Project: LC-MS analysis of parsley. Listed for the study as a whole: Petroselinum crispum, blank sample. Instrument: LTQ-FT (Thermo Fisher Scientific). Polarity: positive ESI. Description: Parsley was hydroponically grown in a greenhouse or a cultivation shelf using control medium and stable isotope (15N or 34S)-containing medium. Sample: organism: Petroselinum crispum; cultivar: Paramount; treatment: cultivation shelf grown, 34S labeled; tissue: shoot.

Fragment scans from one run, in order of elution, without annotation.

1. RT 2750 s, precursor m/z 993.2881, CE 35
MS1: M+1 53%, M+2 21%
309.153,42.5
492.517,35.2
537.299,38.7
611.297,28.6
681.311,49.1
751.734,35.4
817.390,37.3
860.769,63.2
863.661,30.6
885.586,41.4
896.485,82.5
906.530,62.3
917.454,27.3
937.142,90.2
949.757,43.9
956.422,52.1
974.383,83.3
975.262,100.0

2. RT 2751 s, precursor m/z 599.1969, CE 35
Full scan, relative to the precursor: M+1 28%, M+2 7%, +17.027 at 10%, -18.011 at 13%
283.168,15.6
284.243,18.5
313.263,13.0
423.432,11.2
432.200,17.9
435.257,13.9
465.113,12.0
509.261,14.0
519.322,16.4
525.396,28.5
527.445,55.9
538.443,31.6
555.354,28.1
556.488,24.9
564.420,23.2
571.348,21.1
581.328,100.0
582.357,75.5

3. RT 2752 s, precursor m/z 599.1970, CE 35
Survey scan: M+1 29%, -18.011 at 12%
278.303,17.8
283.241,20.9
300.982,32.9
302.189,25.5
303.250,21.8
419.209,22.9
423.266,17.8
434.222,17.0
448.689,28.3
507.924,23.9
509.312,22.2
527.450,52.0
553.608,29.9
555.250,50.0
571.589,27.9
580.790,83.4
581.551,100.0
584.626,16.1

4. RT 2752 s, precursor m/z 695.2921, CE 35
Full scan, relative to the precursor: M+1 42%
271.069,13.6
320.242,5.8
343.400,16.3
475.328,28.5
511.314,17.7
519.314,100.0
538.339,33.5
563.280,10.3
592.660,7.4
609.025,5.9
633.114,5.8
651.338,42.9
658.792,7.2
659.490,27.4
663.415,19.8
667.671,10.9
676.416,18.0
677.378,39.0

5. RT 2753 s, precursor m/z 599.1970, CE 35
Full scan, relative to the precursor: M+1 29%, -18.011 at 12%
270.282,8.0
274.161,7.8
303.236,27.8
423.306,16.7
435.455,7.3
436.322,12.0
499.961,7.5
538.664,15.7
554.242,10.4
555.369,20.8
556.189,11.8
565.532,7.8
570.503,11.9
571.544,32.9
572.763,9.0
581.419,100.0
582.394,43.5
590.878,15.6

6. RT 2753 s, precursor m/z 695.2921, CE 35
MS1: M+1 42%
475.239,20.5
476.419,29.0
512.319,23.3
519.424,63.2
520.351,100.0
538.137,42.9
539.107,34.7
548.263,15.7
573.367,17.2
652.250,63.6
659.237,64.0
660.408,33.4
664.299,49.3
667.412,26.0
668.177,20.8
677.436,37.7
678.490,89.9
684.977,14.9

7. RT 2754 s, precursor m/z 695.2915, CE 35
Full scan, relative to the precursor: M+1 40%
271.168,20.7
338.037,10.7
343.287,46.2
344.320,35.6
389.400,10.7
475.393,19.3
510.484,19.0
511.417,19.2
519.207,100.0
538.221,19.7
565.204,13.9
609.392,11.5
635.379,7.9
651.356,60.4
659.384,54.4
663.197,14.9
676.386,16.8
677.436,33.9

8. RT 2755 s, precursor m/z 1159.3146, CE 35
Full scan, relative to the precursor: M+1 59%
477.096,28.6
621.293,42.1
631.483,24.2
672.471,21.7
730.724,65.4
819.490,27.2
855.091,81.3
978.611,30.4
979.962,31.4
980.996,23.6
982.675,21.8
996.498,15.7
1014.208,35.5
1056.388,24.3
1114.624,17.7
1123.225,53.2
1127.084,73.5
1140.470,100.0

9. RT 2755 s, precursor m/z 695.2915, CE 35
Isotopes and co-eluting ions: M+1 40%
327.074,20.3
343.360,13.2
345.386,16.1
506.198,17.4
507.386,13.3
519.241,43.6
520.313,70.8
538.358,33.1
547.909,22.4
652.014,25.0
659.365,66.3
660.244,17.0
663.379,26.0
664.233,19.2
668.411,19.3
670.614,17.1
677.479,100.0
678.482,51.0

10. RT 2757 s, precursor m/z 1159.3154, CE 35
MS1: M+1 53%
505.465,17.7
565.118,24.6
659.343,17.8
712.497,13.5
738.575,12.7
841.560,52.2
864.704,17.0
890.214,100.0
942.796,59.1
946.546,48.4
996.228,18.0
1025.517,20.1
1029.237,25.4
1054.730,29.0
1120.596,20.0
1121.809,53.0
1126.639,47.3
1140.252,67.6

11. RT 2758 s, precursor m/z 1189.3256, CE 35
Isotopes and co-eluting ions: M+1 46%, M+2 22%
418.704,30.5
427.150,6.8
642.650,26.6
705.592,28.0
819.726,31.4
870.612,10.3
947.159,27.4
997.526,28.1
1012.315,22.2
1026.777,12.0
1042.626,56.0
1063.934,68.9
1069.926,20.1
1078.175,42.1
1138.498,100.0
1145.784,47.4
1153.618,75.7
1170.530,32.3

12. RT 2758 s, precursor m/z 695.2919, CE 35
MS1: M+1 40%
476.263,23.0
519.312,20.0
520.345,43.2
538.196,45.2
539.294,49.2
548.128,20.4
567.301,23.4
614.196,32.8
632.144,28.1
649.792,21.1
651.121,19.7
652.380,52.8
659.435,100.0
660.342,90.6
664.441,46.1
668.398,22.1
677.451,44.8
678.280,71.7

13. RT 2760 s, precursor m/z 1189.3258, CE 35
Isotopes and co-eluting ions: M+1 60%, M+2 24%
340.265,60.8
604.283,26.2
733.613,51.5
902.993,45.3
937.955,28.7
1037.814,100.0
1056.587,16.1
1098.760,23.7
1126.602,13.5
1170.538,19.8

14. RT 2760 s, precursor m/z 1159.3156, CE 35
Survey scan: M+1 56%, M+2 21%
383.183,37.7
432.212,52.8
497.275,40.2
731.473,41.8
753.546,23.3
774.390,100.0
777.294,62.9
779.380,24.3
803.088,75.0
816.329,14.5
984.418,47.9
1025.269,20.4
1063.065,21.0
1064.680,41.7
1065.767,23.4
1123.644,25.9
1140.161,53.3
1141.785,64.4

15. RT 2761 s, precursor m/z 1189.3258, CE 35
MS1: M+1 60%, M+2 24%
444.389,70.4
539.557,32.8
723.734,20.4
869.688,21.6
871.657,92.7
876.065,31.4
886.239,41.1
937.391,15.8
958.251,47.3
965.818,100.0
1042.491,21.7
1057.362,71.6
1145.688,53.3
1146.405,17.0
1153.804,57.1
1171.347,31.4

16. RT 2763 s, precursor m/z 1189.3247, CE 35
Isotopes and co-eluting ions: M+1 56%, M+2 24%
446.993,41.4
536.672,12.8
620.697,44.9
954.752,36.2
968.865,39.0
1001.115,33.2
1012.544,65.0
1058.081,14.1
1108.532,43.6
1109.293,52.0
1112.297,97.1
1164.546,100.0

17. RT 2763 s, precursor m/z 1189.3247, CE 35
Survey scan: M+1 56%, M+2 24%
420.246,30.7
595.413,100.0
612.451,53.3
615.521,52.6
632.318,43.6
970.377,43.6
979.349,65.5
995.251,55.2
1010.340,71.1
1011.321,62.4
1046.098,25.2
1073.698,22.8
1119.390,23.0
1123.273,32.7
1141.981,67.8
1144.700,40.4
1171.532,66.4
1172.923,66.1

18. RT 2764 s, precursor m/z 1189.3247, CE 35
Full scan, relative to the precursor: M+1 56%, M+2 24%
472.521,21.8
597.145,58.6
636.999,23.4
727.345,24.0
795.403,55.7
823.867,9.2
852.543,68.0
1010.768,39.9
1015.362,84.0
1028.376,52.2
1069.723,92.1
1089.628,60.7
1133.469,43.0
1146.611,100.0
1169.334,59.4
1170.082,50.3
1172.265,56.0
1174.039,18.6

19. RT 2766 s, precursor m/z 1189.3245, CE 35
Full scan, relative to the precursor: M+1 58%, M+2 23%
458.382,29.1
586.199,21.6
595.273,52.0
625.212,56.2
634.034,53.3
689.418,100.0
690.685,18.2
863.507,40.3
926.768,30.3
941.544,85.3
981.654,92.2
1027.328,34.7
1032.518,47.0
1042.468,24.8
1057.473,26.0
1058.380,47.6
1089.187,43.6
1168.747,20.5

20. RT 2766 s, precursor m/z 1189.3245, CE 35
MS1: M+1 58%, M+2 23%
707.453,22.6
762.396,19.5
947.687,25.2
949.167,22.4
963.102,39.3
1001.728,29.2
1006.664,17.0
1019.406,33.1
1026.436,16.9
1048.728,32.4
1054.083,27.3
1080.894,49.1
1088.985,49.1
1139.989,39.5
1146.959,88.3
1158.222,27.8
1170.328,100.0
1172.674,32.6

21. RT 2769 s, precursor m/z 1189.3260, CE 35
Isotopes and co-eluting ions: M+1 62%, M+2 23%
672.991,13.3
759.845,58.7
859.349,16.7
887.398,14.7
888.201,16.8
896.094,14.8
1032.617,20.1
1065.438,12.6
1066.519,31.6
1088.962,26.9
1090.271,16.2
1096.606,12.6
1105.480,29.0
1154.450,53.3
1158.400,14.6
1169.056,100.0
1170.091,49.9
1172.287,28.5

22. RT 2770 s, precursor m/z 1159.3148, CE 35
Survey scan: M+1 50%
405.167,31.7
475.455,34.7
669.157,21.3
688.502,36.8
703.483,53.0
824.774,18.2
928.322,37.3
977.859,69.1
985.520,18.2
1006.313,24.2
1020.257,43.9
1031.984,26.6
1058.573,45.2
1095.612,31.9
1109.441,29.7
1116.739,24.5
1123.502,41.7
1141.495,100.0

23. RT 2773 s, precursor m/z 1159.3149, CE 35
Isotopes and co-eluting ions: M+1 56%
444.812,20.8
871.835,27.3
891.703,64.8
964.734,19.9
966.481,65.9
997.111,29.9
998.153,18.5
1002.148,57.1
1097.458,29.2
1105.676,100.0
1110.629,25.9
1123.427,54.2
1127.394,22.7
1133.411,66.2
1139.108,24.9
1140.331,28.2
1141.518,54.0
1147.679,59.9

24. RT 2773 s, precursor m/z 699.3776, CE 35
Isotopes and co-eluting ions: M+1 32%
303.182,16.5
317.170,100.0
318.156,72.3
319.152,51.6
365.268,38.7
479.234,20.8
523.313,78.9
537.544,18.4
551.775,13.0
565.448,13.2
566.256,52.3
567.245,89.9
613.215,30.6
630.904,13.5
655.450,29.3
663.488,18.2
681.230,91.2
683.526,16.9

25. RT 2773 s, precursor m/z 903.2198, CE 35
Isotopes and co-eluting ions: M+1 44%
317.192,16.9
359.083,31.8
369.309,12.8
389.023,11.6
425.333,17.1
565.134,100.0
589.244,15.7
607.203,34.9
619.031,10.1
655.194,18.4
679.288,17.2
857.498,16.7
859.477,10.6
866.197,12.8
867.297,9.9
876.993,10.1
884.258,37.4
885.159,36.7

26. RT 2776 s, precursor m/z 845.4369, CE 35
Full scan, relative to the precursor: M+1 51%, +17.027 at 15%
383.245,10.2
448.761,11.2
595.692,15.0
602.152,10.9
665.178,12.8
669.239,11.0
680.371,20.0
712.406,13.6
716.435,14.5
778.823,10.9
791.200,12.8
801.298,100.0
802.545,14.5
805.847,14.9
827.403,53.6
830.060,18.0
832.319,22.4
836.258,11.1

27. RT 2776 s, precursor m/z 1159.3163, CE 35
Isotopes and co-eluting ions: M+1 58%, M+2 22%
655.474,62.9
686.135,57.1
839.845,58.5
886.293,27.6
898.709,52.4
961.381,56.8
979.696,25.5
983.353,51.8
1012.586,36.6
1027.564,86.5
1028.195,39.5
1059.792,29.9
1072.226,42.6
1099.525,34.4
1111.212,26.7
1123.205,29.1
1142.875,100.0
1145.873,44.9

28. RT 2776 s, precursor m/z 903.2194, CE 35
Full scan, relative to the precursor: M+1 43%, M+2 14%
317.088,38.8
339.186,6.8
359.281,23.3
425.260,14.0
547.324,11.0
565.147,100.0
607.150,25.7
620.571,12.1
637.156,17.3
655.207,37.4
727.319,9.0
823.959,7.7
841.070,10.7
862.980,21.0
866.984,10.1
871.424,9.7
884.690,61.8
885.508,13.6

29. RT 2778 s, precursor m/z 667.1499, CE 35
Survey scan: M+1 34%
287.093,100.0
535.068,74.7
581.209,1.1
635.362,1.3
648.333,2.0
649.419,1.4

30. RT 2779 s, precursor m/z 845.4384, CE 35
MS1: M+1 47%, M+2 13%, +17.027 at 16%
301.150,22.8
414.165,23.5
450.363,29.6
541.338,30.7
608.616,21.4
634.816,40.5
637.400,23.1
643.279,28.9
669.578,31.6
683.183,34.5
706.350,34.9
713.527,23.5
800.816,30.3
801.504,68.6
802.512,52.9
813.320,20.9
826.759,100.0
827.476,79.6

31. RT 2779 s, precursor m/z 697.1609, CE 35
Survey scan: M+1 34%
302.164,6.5
317.101,100.0
359.172,1.0
449.307,2.2
479.255,3.5
521.236,4.0
547.287,1.6
565.152,37.1
611.093,10.6
653.234,1.6
678.370,1.3
679.283,2.7

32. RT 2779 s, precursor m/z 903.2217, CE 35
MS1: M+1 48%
317.145,60.7
359.187,55.8
565.238,99.0
586.779,15.6
607.271,15.4
637.133,17.8
655.314,33.7
723.242,17.7
727.376,71.4
785.571,14.5
797.426,15.6
842.652,16.7
845.680,14.4
848.967,37.6
858.986,14.6
866.146,32.0
884.404,41.9
885.286,100.0

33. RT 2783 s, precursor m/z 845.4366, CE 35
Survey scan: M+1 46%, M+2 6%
258.138,13.7
452.487,23.3
513.394,19.8
531.296,17.8
651.927,27.1
669.236,33.7
681.093,11.5
716.550,12.0
732.565,10.8
735.489,11.0
757.124,12.8
766.470,14.1
771.723,21.1
801.389,100.0
802.834,10.3
822.918,17.6
827.024,46.1
827.823,23.4

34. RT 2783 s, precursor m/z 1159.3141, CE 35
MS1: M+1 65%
419.247,22.7
463.003,30.7
554.373,25.6
600.826,57.4
644.608,51.7
673.737,100.0
680.422,60.8
714.367,33.9
840.973,23.3
844.211,72.6
854.065,72.5
936.547,67.8
948.180,21.2
953.643,21.0
961.166,56.0
1001.472,36.2
1009.302,44.4
1099.391,29.4

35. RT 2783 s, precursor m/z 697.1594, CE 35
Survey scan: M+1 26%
302.176,5.3
317.064,100.0
359.087,2.1
449.241,1.7
453.538,1.1
479.183,5.8
520.464,1.8
521.253,2.6
547.090,1.0
565.215,31.1
611.182,13.3
653.213,3.1
660.617,1.1
664.276,3.3
669.356,1.5
678.245,4.9
679.216,5.0

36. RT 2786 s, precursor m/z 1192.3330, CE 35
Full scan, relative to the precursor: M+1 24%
416.193,18.3
530.967,59.6
651.205,22.9
675.366,73.9
694.562,63.4
780.776,64.5
846.492,20.6
865.166,100.0
876.262,33.3
928.176,16.0
1060.584,12.5
1067.146,93.0
1102.769,35.8
1147.361,45.0
1159.604,42.2

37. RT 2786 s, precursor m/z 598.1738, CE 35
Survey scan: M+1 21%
287.148,2.2
288.195,1.4
301.099,79.8
302.126,100.0
303.092,80.3
304.215,38.7
434.414,5.2
435.288,3.3
436.086,1.6
447.473,1.1
463.110,10.5
464.170,23.9
465.157,57.1
466.248,36.5
580.414,1.6

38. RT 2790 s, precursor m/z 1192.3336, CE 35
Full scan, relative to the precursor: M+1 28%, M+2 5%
483.441,86.6
596.724,92.5
597.743,76.6
684.489,80.1
867.643,100.0
963.661,87.7
1044.108,72.3
1050.978,95.5
1069.638,38.9
1144.949,65.7

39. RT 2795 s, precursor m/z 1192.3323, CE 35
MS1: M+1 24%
424.357,44.7
685.715,24.7
705.452,39.3
853.077,54.1
883.257,64.5
1016.643,37.8
1027.760,31.1
1147.755,74.9
1173.800,12.2
1175.210,100.0

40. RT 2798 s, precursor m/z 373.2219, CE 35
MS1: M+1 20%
109.054,2.0
119.058,11.2
133.173,2.9
135.002,13.4
154.161,1.4
175.149,14.7
193.087,27.6
211.152,100.0
317.242,2.3
341.347,1.2
355.195,8.0

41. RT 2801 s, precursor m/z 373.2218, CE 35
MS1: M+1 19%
109.063,7.9
118.938,7.8
134.916,13.8
175.187,18.4
193.153,39.6
211.152,100.0
235.284,8.0
245.101,3.6
283.092,2.5
313.135,3.3
313.944,2.8
317.222,3.5
329.397,4.0
330.259,2.6
342.882,3.7
355.061,11.2
356.167,2.8
357.431,4.2

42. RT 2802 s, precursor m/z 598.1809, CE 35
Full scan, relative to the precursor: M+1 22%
286.173,2.1
287.172,2.1
288.254,1.4
301.151,100.0
302.157,95.0
303.133,99.1
304.223,16.2
433.138,2.8
434.448,3.6
435.193,4.3
447.286,1.6
463.078,15.6
464.161,27.4
465.138,70.6
466.169,16.3
579.267,2.5

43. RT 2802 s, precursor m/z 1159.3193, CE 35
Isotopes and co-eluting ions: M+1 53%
455.375,53.3
562.823,34.5
647.378,73.7
662.375,28.6
664.536,37.4
877.485,25.5
914.608,82.6
946.626,48.9
976.846,58.3
1011.067,30.1
1021.167,50.5
1140.771,46.1
1141.629,100.0

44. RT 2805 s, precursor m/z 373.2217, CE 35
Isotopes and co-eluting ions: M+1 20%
119.003,9.2
132.997,3.1
135.017,14.9
175.060,14.6
193.058,32.2
211.122,100.0
345.054,1.5
355.319,7.9

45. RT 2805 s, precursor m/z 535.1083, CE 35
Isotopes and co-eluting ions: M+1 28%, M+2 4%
287.120,100.0
449.046,21.6
491.160,4.5
517.191,2.6

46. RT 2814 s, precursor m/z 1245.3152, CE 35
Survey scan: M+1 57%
422.141,43.0
920.709,24.9
951.242,14.0
1096.987,10.0
1193.027,100.0
1226.734,68.8
1227.550,26.6

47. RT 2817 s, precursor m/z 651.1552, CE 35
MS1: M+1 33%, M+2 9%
271.095,99.3
272.056,100.0
273.093,10.0
314.299,1.1
433.097,16.5
434.134,39.1
435.173,5.9
489.071,1.6
490.174,5.6
491.222,1.1
520.219,2.6
566.298,1.1

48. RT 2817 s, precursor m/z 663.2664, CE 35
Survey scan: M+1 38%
355.119,19.9
487.468,48.0
492.492,28.9
500.353,20.8
518.498,16.0
564.634,22.7
574.252,22.4
577.452,42.5
587.494,34.4
591.551,21.1
613.649,25.0
615.480,42.6
617.510,17.1
619.207,61.9
627.391,26.5
631.229,40.4
644.632,22.3
645.398,100.0

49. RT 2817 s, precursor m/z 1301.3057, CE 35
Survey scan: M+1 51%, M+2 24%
782.646,57.9
1072.504,44.9
1138.929,100.0
1256.407,86.0
1257.468,27.9
1282.082,34.4

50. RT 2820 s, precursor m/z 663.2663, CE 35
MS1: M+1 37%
195.070,15.4
283.096,19.1
370.284,15.5
389.116,24.4
414.785,23.3
454.423,17.9
459.439,15.7
487.300,38.7
501.319,26.5
596.616,23.8
615.349,36.0
618.705,29.8
619.483,52.5
627.424,26.4
631.333,15.5
644.466,48.0
645.469,100.0
646.298,22.3

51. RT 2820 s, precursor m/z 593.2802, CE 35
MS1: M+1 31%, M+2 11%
215.148,26.0
243.018,89.8
276.078,35.0
281.121,19.3
286.243,18.4
301.157,22.2
389.230,20.5
460.985,18.3
471.724,37.5
502.428,35.9
507.214,51.4
530.196,21.2
556.158,20.9
557.216,42.1
565.526,38.5
574.471,67.0
575.490,100.0
583.706,44.3

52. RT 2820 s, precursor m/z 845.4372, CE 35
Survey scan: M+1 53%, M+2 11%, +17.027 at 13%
325.314,46.9
415.464,17.7
495.208,24.1
533.211,21.9
597.243,35.3
644.479,17.8
647.256,23.3
669.342,63.8
683.346,31.3
690.338,18.0
737.061,22.3
740.734,60.7
764.538,18.9
799.358,18.1
801.345,33.5
815.243,50.7
826.894,55.5
827.625,100.0

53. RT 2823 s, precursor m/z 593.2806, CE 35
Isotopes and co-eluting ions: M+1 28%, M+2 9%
243.114,28.2
302.345,20.5
345.093,17.2
383.423,16.8
431.521,13.9
457.360,13.2
459.869,22.8
463.567,15.3
493.393,16.5
503.445,14.5
511.319,20.0
528.480,38.0
549.298,41.3
551.255,17.9
565.164,15.5
570.674,17.5
574.327,100.0
575.309,62.9

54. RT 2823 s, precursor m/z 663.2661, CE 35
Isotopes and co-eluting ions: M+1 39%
275.185,19.5
351.340,14.4
352.336,18.0
389.208,18.2
404.295,18.4
415.085,22.2
422.235,12.4
448.285,20.5
487.426,45.6
500.536,24.8
543.500,13.5
601.195,25.7
602.494,20.5
618.901,70.0
619.549,58.0
631.364,76.4
644.364,37.0
645.375,100.0

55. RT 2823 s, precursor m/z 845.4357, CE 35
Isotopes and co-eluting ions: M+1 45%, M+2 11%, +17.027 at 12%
299.195,23.7
440.261,15.3
551.033,23.5
561.190,59.6
591.521,21.2
597.344,50.8
650.426,17.2
651.215,24.5
665.377,27.5
669.259,33.0
683.695,15.5
684.527,30.2
757.589,15.6
765.744,35.1
795.411,17.7
813.522,20.7
815.481,34.4
827.421,100.0

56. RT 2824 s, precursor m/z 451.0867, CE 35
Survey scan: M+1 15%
147.046,1.2
203.001,100.0
231.003,2.9
287.308,1.4
288.125,1.8
432.239,1.7
433.119,1.3

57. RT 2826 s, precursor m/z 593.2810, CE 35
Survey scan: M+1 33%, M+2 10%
243.221,32.8
301.289,21.2
382.276,23.7
430.195,21.0
431.523,28.1
461.405,30.8
462.242,13.4
527.044,17.3
531.421,22.3
543.130,17.5
549.283,30.8
554.026,15.6
556.450,24.8
561.028,21.0
574.421,34.9
575.396,100.0
577.839,13.4
584.086,24.4

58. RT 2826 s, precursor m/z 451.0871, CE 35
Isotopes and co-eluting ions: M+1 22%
159.064,1.3
202.996,100.0
231.010,3.7
287.112,1.2
288.167,3.1
432.251,1.1
433.223,1.3

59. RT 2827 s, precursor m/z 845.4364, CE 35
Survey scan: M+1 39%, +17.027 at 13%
495.163,16.0
506.462,14.1
543.523,14.3
561.342,21.3
597.246,100.0
611.526,11.0
683.416,23.9
712.439,11.4
713.155,31.3
773.513,11.5
801.284,14.9
809.515,12.2
814.305,24.6
816.470,9.9
820.218,10.7
827.279,62.5
828.484,17.9
834.043,26.6

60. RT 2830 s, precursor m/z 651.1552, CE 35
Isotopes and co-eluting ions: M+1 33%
271.073,100.0
433.108,17.1
489.115,1.7
519.246,17.6
565.113,2.2
633.215,1.4
